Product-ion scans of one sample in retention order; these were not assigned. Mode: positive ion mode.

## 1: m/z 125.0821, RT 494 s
124.0863  1000
125.0825  216

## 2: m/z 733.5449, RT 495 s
733.5446  1000
731.4766  100
731.5351  90
87.0420  43
335.2237  39
184.0725  36
729.5912  36
181.0457  35
439.3356  35
366.1856  35

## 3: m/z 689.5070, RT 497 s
689.5171  1000
687.4948  109
311.2911  57
283.2589  44
134.1077  42
219.1751  41
171.1238  40
93.0670  38
249.1145  33
355.3062  33

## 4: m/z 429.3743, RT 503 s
429.3776  1000
411.3578  472
427.2768  344
427.3539  326
257.2034  238
314.2526  213
253.1049  202
121.0993  192
218.1610  192
252.1221  188

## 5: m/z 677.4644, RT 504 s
677.4584  1000
421.2229  124
675.4724  102
505.3371  46
277.1804  41
171.1044  37
319.2259  34
547.4331  33
229.1528  32
284.8090  32

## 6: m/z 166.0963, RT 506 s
166.0974  1000
124.0862  380
125.0876  67
125.0729  63
86.0616  40

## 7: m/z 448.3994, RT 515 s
101.0601  1000
431.3781  334
114.1390  156
313.3135  156
348.2165  152
255.2661  132
172.1207  129
102.0677  117
430.3654  107
280.1108  106

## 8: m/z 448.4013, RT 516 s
101.0600  1000
431.3672  313
255.2618  266
313.3125  229
197.2263  216
369.1716  202
284.1577  172
145.0980  157
113.1345  152
98.1013  147

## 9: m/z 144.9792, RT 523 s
144.9803  1000
121.9651  578
104.0455  234
131.9612  125
103.9563  93
85.0740  79

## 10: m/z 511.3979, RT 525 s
511.3980  1000
451.3715  77
191.1781  71
142.9373  66
263.1992  57
203.1783  51
453.3726  43
289.2181  18
452.4085  18
393.3361  17

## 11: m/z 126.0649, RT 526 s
126.0633  1000
116.9686  53

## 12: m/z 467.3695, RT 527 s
467.3696  1000
226.2113  40
265.1787  40
130.1580  37
348.1472  37
465.2938  37
373.3385  36
98.0675  35
117.0731  35
419.3172  35

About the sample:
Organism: Homo sapiens
Mass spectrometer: maXis
Preparation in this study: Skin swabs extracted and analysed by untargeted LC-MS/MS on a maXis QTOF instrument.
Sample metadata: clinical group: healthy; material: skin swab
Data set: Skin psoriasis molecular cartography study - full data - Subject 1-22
